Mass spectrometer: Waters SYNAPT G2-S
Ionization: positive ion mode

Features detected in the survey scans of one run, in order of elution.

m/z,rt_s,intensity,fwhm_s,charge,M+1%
219.080,203,4.2e2,3,-,-
802.211,203,3.9e2,7,-,-
463.087,203,8.3e2,15,-,-
515.519,203,7.1e2,3,1,22
329.000,203,5.0e2,3,-,-
762.178,203,4.8e2,3,-,-
1169.296,203,4.4e2,10,-,-
550.605,203,4.3e2,16,-,-
237.058,203,6.6e2,2,-,-
236.988,204,6.1e2,23,-,-
263.099,204,6.0e2,2,-,-
515.515,204,6.5e2,5,1,24
337.086,204,5.2e2,3,-,-
324.183,204,4.0e2,12,-,-
1170.288,204,7.3e2,4,1,66
445.077,204,5.1e2,10,-,-
876.228,204,3.9e2,3,-,-
221.016,204,3.7e2,4,-,-
835.187,205,4.0e2,2,-,-
1024.254,205,7.3e2,11,1,59
427.067,205,6.5e2,4,-,-
250.071,205,6.3e2,6,-,-
1098.275,205,6.0e2,3,-,-
836.200,205,5.2e2,11,1,48
308.985,205,5.2e2,3,-,-
112.894,205,4.3e2,16,-,-
1022.265,206,8.0e2,4,-,-
152.116,206,5.6e2,2,-,-
459.456,206,5.3e2,6,-,-
354.155,206,4.1e2,12,-,-
447.114,206,7.5e2,11,-,-
950.236,206,7.5e2,4,-,-
801.208,206,6.0e2,5,-,-
337.085,206,5.8e2,6,-,-
313.027,206,4.6e2,19,-,-
1172.289,206,4.4e2,7,-,-
950.248,206,5.5e2,4,-,-
751.200,206,3.9e2,12,-,-
1099.271,206,3.9e2,17,-,-
447.118,207,4.6e2,1,-,-
1130.270,207,6.7e2,1,-,-
1058.232,207,3.8e2,4,-,-
163.038,208,6.3e2,11,-,-
445.075,208,4.5e2,3,-,-
762.183,208,8.1e2,7,-,-
538.142,208,6.8e2,3,-,-
230.101,208,5.4e2,7,-,-
242.277,208,5.1e2,2,-,-
429.105,208,4.0e2,12,-,-
613.154,208,7.8e2,4,-,-
214.246,208,6.7e2,5,-,-
71.050,208,5.2e2,8,-,-
308.982,208,4.8e2,16,-,-
337.082,208,4.1e2,3,-,-
132.016,208,4.0e2,1,-,-
1171.283,208,7.3e2,15,-,-
800.210,208,6.7e2,16,-,-
876.223,208,5.2e2,4,-,-
1169.296,208,4.4e2,4,-,-
1057.255,209,6.6e2,8,-,-
442.159,209,6.4e2,9,-,-
1058.244,209,4.9e2,15,-,-
1131.272,209,4.7e2,6,1,61
1056.237,214,8.0e2,5,-,-
910.211,214,5.5e2,13,-,-
152.116,214,6.1e2,5,-,-
1128.271,215,6.2e2,6,-,-
984.233,215,6.6e2,3,-,-
836.188,215,3.7e2,3,-,-
688.169,216,6.5e2,27,-,-
687.158,216,4.3e2,6,-,-
1130.270,216,7.3e2,8,-,-
1169.290,216,4.7e2,15,-,-
1024.266,216,4.9e2,5,-,-
1172.283,216,4.5e2,2,-,-
147.044,216,4.2e2,6,-,-
1022.271,217,5.2e2,2,-,-
252.026,217,4.7e2,3,-,-
237.059,217,4.0e2,3,-,-
1097.276,217,6.6e2,2,-,-
337.087,217,5.8e2,4,-,-
163.039,218,6.0e2,8,-,-
537.147,218,7.9e2,2,-,-
252.029,218,7.6e2,12,-,-
169.141,218,4.9e2,4,-,-
250.072,218,5.1e2,3,-,-
951.239,218,4.1e2,19,-,-
550.603,218,4.8e2,3,-,-
948.232,221,6.8e2,5,-,-
212.090,221,5.0e2,3,-,-
1097.278,221,6.8e2,5,-,-
1128.269,221,6.5e2,4,-,-
212.132,221,4.5e2,3,-,-
801.204,221,3.9e2,10,-,-
1170.288,221,4.8e2,6,-,-
550.607,221,4.3e2,5,-,-
983.221,222,7.1e2,9,-,-
1058.245,222,7.4e2,6,-,-
427.062,222,5.7e2,8,-,-
710.177,222,4.5e2,8,-,-
947.230,224,6.1e2,5,-,-
281.043,226,3.8e2,12,-,-
984.239,226,4.6e2,3,-,-
81.070,226,4.9e2,5,-,-
688.174,226,4.0e2,7,-,-
909.227,227,4.7e2,3,-,-
258.272,227,4.9e2,2,-,-
910.212,227,4.5e2,3,1,70
173.058,228,4.4e2,17,-,-
1131.274,228,4.0e2,10,-,-
237.050,228,6.5e2,5,-,-
835.209,228,5.1e2,7,-,-
835.185,228,3.8e2,2,-,-
1171.285,228,4.7e2,6,-,-
195.155,228,4.5e2,4,-,-
1095.284,229,4.1e2,10,-,-
442.163,229,3.8e2,4,-,-
297.138,229,7.8e2,20,-,-
950.242,231,4.1e2,8,1,46
212.134,231,3.8e2,7,-,-
1132.257,231,5.3e2,6,1,45
455.101,231,4.3e2,15,-,-
836.197,231,8.5e2,12,-,-
984.221,231,4.9e2,4,-,-
170.124,231,4.7e2,6,-,-
445.075,231,4.0e2,10,-,-
429.104,232,3.9e2,6,-,-
1132.270,233,4.6e2,6,-,-
217.044,234,5.6e2,12,-,-
515.512,234,4.7e2,4,-,-
710.167,234,4.5e2,3,-,-
81.070,234,3.8e2,6,-,-
910.213,234,6.4e2,12,-,-
947.251,234,4.8e2,4,1,89
411.095,234,6.1e2,2,-,-
337.085,234,5.9e2,9,-,-
107.015,234,5.1e2,8,-,-
487.486,234,4.3e2,5,-,-
1021.265,236,4.9e2,3,-,-
984.230,236,6.9e2,20,-,-
195.155,236,4.7e2,16,-,-
355.057,237,4.2e2,10,-,-
1131.258,237,8.0e2,8,-,-
250.071,237,7.2e2,11,-,-
688.168,237,6.2e2,17,-,-
836.205,237,5.8e2,7,-,-
1128.277,237,5.4e2,4,-,-
538.135,237,4.4e2,5,-,-
71.049,238,6.6e2,11,-,-
361.081,238,6.3e2,8,-,-
1133.261,238,4.2e2,8,-,-
262.051,239,4.5e2,9,-,-
1057.257,241,5.6e2,6,-,-
337.082,241,5.1e2,16,-,-
161.048,242,4.1e2,6,-,-
1024.260,242,3.8e2,8,-,-
447.115,242,7.2e2,7,1,38
281.041,242,4.6e2,7,1,26
471.073,242,4.4e2,10,-,-
983.217,242,4.9e2,7,-,-
1058.248,242,6.2e2,9,-,-
1057.232,242,4.4e2,3,-,-
240.263,242,5.7e2,6,-,-
1131.272,242,5.6e2,3,-,-
613.158,243,6.7e2,3,-,-
1132.269,243,5.3e2,2,-,-
463.087,244,7.2e2,16,-,-
236.988,244,5.1e2,3,-,-
1128.249,244,4.2e2,3,-,-
284.323,244,7.1e2,4,-,-
427.059,244,4.5e2,5,-,-
1057.245,246,8.3e2,15,-,-
910.205,246,4.9e2,3,-,-
1059.245,246,4.6e2,3,-,-
250.067,246,4.1e2,2,-,-
313.027,246,5.0e2,3,-,-
835.186,247,4.4e2,2,-,-
1054.261,247,6.9e2,5,-,-
550.604,248,4.5e2,15,-,-
133.029,248,7.7e2,7,-,-
688.168,248,5.4e2,8,-,-
486.479,248,7.0e2,2,-,-
212.180,248,4.4e2,6,-,-
79.055,248,4.0e2,9,-,-
442.160,249,6.7e2,4,1,21
242.277,249,4.1e2,16,-,-
237.060,249,3.9e2,10,-,-
279.128,249,5.5e2,3,-,-
445.073,249,4.7e2,5,-,-
237.050,250,7.7e2,7,-,-
762.176,251,4.5e2,3,-,-
324.184,251,4.0e2,5,-,-
1024.255,252,5.9e2,18,-,-
236.989,252,5.7e2,13,-,-
801.202,253,4.5e2,6,-,-
1058.235,253,4.3e2,7,-,-
1169.281,253,4.0e2,7,-,-
947.256,253,3.9e2,6,-,-
347.170,253,3.8e2,7,-,-
948.249,254,6.5e2,3,-,-
104.999,254,5.4e2,10,-,-
219.007,254,4.7e2,8,-,-
354.156,254,4.3e2,18,-,-
688.170,254,5.5e2,4,1,33
687.177,255,8.4e2,3,-,-
411.096,255,5.2e2,3,-,-
1097.286,255,4.3e2,2,-,-
161.047,255,4.1e2,3,-,-
1096.267,256,8.1e2,9,-,-
253.024,256,7.5e2,10,-,-
1023.267,256,5.6e2,4,-,-
800.211,256,5.3e2,5,-,-
1128.244,256,4.4e2,3,-,-
875.215,257,5.4e2,3,-,-
1095.285,257,4.1e2,4,-,-
836.198,257,7.1e2,6,-,-
688.163,257,3.9e2,3,-,-
237.058,258,5.4e2,3,-,-
762.191,258,5.0e2,4,-,-
949.251,258,4.7e2,1,-,-
950.233,258,4.5e2,4,-,-
252.029,258,7.7e2,30,-,-
217.044,258,4.6e2,15,-,-
799.218,258,4.6e2,8,-,-
1025.261,258,4.3e2,1,-,-
1128.269,259,8.2e2,4,-,-
361.083,259,5.9e2,2,-,-
173.059,259,5.8e2,1,-,-
337.084,259,5.5e2,17,-,-
459.452,260,4.9e2,3,-,-
355.057,260,4.1e2,10,-,-
463.088,260,8.2e2,15,-,-
909.221,260,6.2e2,3,-,-
1132.260,260,5.5e2,4,-,-
1058.258,260,4.5e2,4,-,-
1023.241,260,4.3e2,3,-,-
874.213,260,4.2e2,3,-,-
258.271,261,4.4e2,9,-,-
550.605,262,5.5e2,6,-,-
195.156,262,4.7e2,7,-,-
762.181,262,6.8e2,16,1,39
950.237,262,6.8e2,1,-,-
279.128,262,5.8e2,5,-,-
688.165,262,5.2e2,3,1,52
910.213,262,6.8e2,13,-,-
1096.254,262,5.8e2,4,-,-
1021.268,262,5.6e2,5,-,-
1171.289,262,5.5e2,10,-,-
761.174,262,5.1e2,1,-,-
445.078,262,3.9e2,11,-,-
515.515,262,6.7e2,6,-,-
800.213,262,5.0e2,4,-,-
613.154,263,6.4e2,3,-,-
873.211,263,5.5e2,2,-,-
313.026,263,4.4e2,3,-,-
1172.288,263,4.0e2,18,-,-
459.453,263,4.9e2,5,-,-
1099.269,263,4.2e2,9,-,-
337.089,263,4.1e2,3,-,-
1021.242,264,5.9e2,6,-,-
411.096,264,4.8e2,2,-,-
212.090,264,3.9e2,7,-,-
1055.235,264,7.0e2,3,-,-
876.220,264,6.6e2,3,-,-
836.195,264,6.2e2,9,1,37
1025.256,264,4.3e2,11,-,-
1172.272,264,4.2e2,1,-,-
1095.270,265,7.4e2,15,-,-
1170.286,265,7.3e2,31,-,-
1169.282,265,5.7e2,12,-,-
447.115,267,6.4e2,19,-,-
252.032,267,4.8e2,7,-,-
1098.277,268,5.2e2,11,-,-
81.070,268,5.0e2,11,-,-
253.029,268,4.9e2,5,-,-
182.186,268,3.8e2,5,-,-
262.052,269,4.4e2,6,-,-
427.064,269,5.6e2,14,-,-
161.047,269,4.9e2,14,-,-
355.060,269,3.7e2,5,-,-
337.085,272,6.5e2,14,-,-
836.207,272,4.0e2,5,-,-
801.209,272,3.9e2,7,-,-
230.241,272,4.7e2,4,-,-
799.211,272,6.9e2,6,-,-
101.004,272,4.3e2,5,-,-
1096.272,273,7.5e2,12,-,-
104.999,273,6.6e2,5,-,-
237.057,273,5.5e2,4,-,-
876.231,274,4.2e2,2,1,83
1131.261,274,6.6e2,12,-,-
613.158,274,5.4e2,4,-,-
835.190,275,4.9e2,2,-,-
1169.292,275,4.9e2,8,-,-
911.213,275,3.8e2,4,-,-
281.041,275,4.9e2,2,-,-
163.038,275,8.4e2,8,-,-
103.020,275,7.2e2,9,-,-
429.103,275,4.0e2,13,-,-
1169.280,276,5.2e2,8,-,-
537.136,276,4.0e2,2,-,-
949.247,276,7.0e2,4,-,-
613.152,277,6.4e2,18,-,-
107.015,277,6.2e2,10,-,-
1129.274,278,5.0e2,7,-,-
1171.275,278,4.8e2,8,-,-
688.176,278,4.2e2,4,-,-
250.073,278,3.7e2,6,-,-
445.080,279,4.2e2,8,-,-
537.149,282,4.5e2,5,-,-
1021.263,284,7.2e2,3,-,-
800.216,284,5.0e2,8,-,-
329.001,284,4.0e2,4,-,-
219.082,284,3.9e2,2,-,-
237.058,285,5.1e2,4,-,-
486.485,285,7.3e2,2,-,-
1024.251,285,6.7e2,2,1,69
313.026,285,3.8e2,6,-,-
98.974,285,5.3e2,2,-,-
1097.261,286,7.5e2,2,-,-
515.520,286,5.2e2,1,-,-
538.140,286,7.0e2,3,1,42
1057.244,286,7.0e2,2,-,-
337.080,286,3.9e2,5,-,-
874.234,286,6.6e2,2,-,-
950.238,286,5.9e2,1,1,41
1098.264,286,4.9e2,3,-,-
1132.262,286,4.6e2,5,-,-
133.029,286,8.0e2,5,-,-
876.223,286,5.0e2,27,1,45
252.027,287,4.2e2,3,-,-
169.140,287,4.0e2,2,-,-
799.204,288,5.0e2,16,-,-
1169.278,288,7.5e2,4,-,-
1131.246,288,3.8e2,1,-,-
250.070,288,6.5e2,6,-,-
550.607,288,3.8e2,6,-,-
515.516,288,8.5e2,14,-,-
427.063,288,6.5e2,4,-,-
951.235,288,4.1e2,8,-,-
212.089,288,4.0e2,5,-,-
1169.297,288,3.8e2,6,-,-
1171.287,290,5.0e2,10,-,-
427.057,290,4.8e2,3,-,-
710.174,290,4.4e2,12,-,-
445.079,290,4.1e2,7,-,-
263.097,291,7.2e2,20,-,-
445.073,291,4.3e2,6,-,-
471.074,291,4.3e2,5,-,-
1095.285,291,4.1e2,4,-,-
87.091,292,3.9e2,7,-,-
983.218,294,5.5e2,9,-,-
1024.259,295,3.9e2,8,-,-
688.154,295,3.7e2,2,-,-
237.052,295,8.0e2,3,-,-
613.153,295,4.6e2,5,-,-
411.093,295,5.2e2,3,-,-
1132.248,295,3.9e2,5,-,-
1024.241,296,6.1e2,2,-,-
762.173,296,4.6e2,9,-,-
265.045,296,5.4e2,3,-,-
1172.276,296,4.7e2,2,-,-
1130.244,296,4.2e2,2,-,-
950.240,296,5.8e2,2,-,-
1022.262,297,8.6e2,8,-,-
337.090,297,4.0e2,3,-,-
538.146,297,3.9e2,2,-,-
539.137,297,3.8e2,2,-,-
237.049,297,5.1e2,5,-,-
1097.254,297,4.1e2,3,-,-
1131.262,299,5.1e2,9,-,-
237.053,300,8.7e2,6,-,-
1129.264,300,7.1e2,11,1,78
1132.257,300,3.9e2,5,-,-
980.242,301,6.4e2,5,-,-
1056.238,303,8.7e2,3,1,83
875.225,303,7.7e2,14,-,-
147.044,303,4.8e2,7,-,-
908.200,303,3.8e2,2,-,-
1096.274,304,8.1e2,6,-,-
486.478,304,4.9e2,4,-,-
445.076,304,3.8e2,7,-,-
538.139,304,5.8e2,7,-,-
550.607,304,4.1e2,1,-,-
1024.248,304,6.0e2,2,-,-
161.048,305,3.9e2,2,-,-
217.044,305,3.9e2,12,-,-
103.020,305,6.0e2,5,-,-
1021.244,305,5.6e2,2,-,-
613.156,305,5.5e2,10,-,-
1098.266,305,4.8e2,5,-,-
1170.277,305,4.7e2,4,-,-
113.004,305,7.1e2,10,-,-
284.323,305,6.2e2,11,-,-
253.025,305,5.8e2,5,-,-
250.070,305,5.5e2,15,-,-
182.186,305,4.7e2,3,-,-
835.210,305,4.1e2,1,-,-
910.222,305,3.9e2,6,-,-
762.181,306,6.6e2,12,-,-
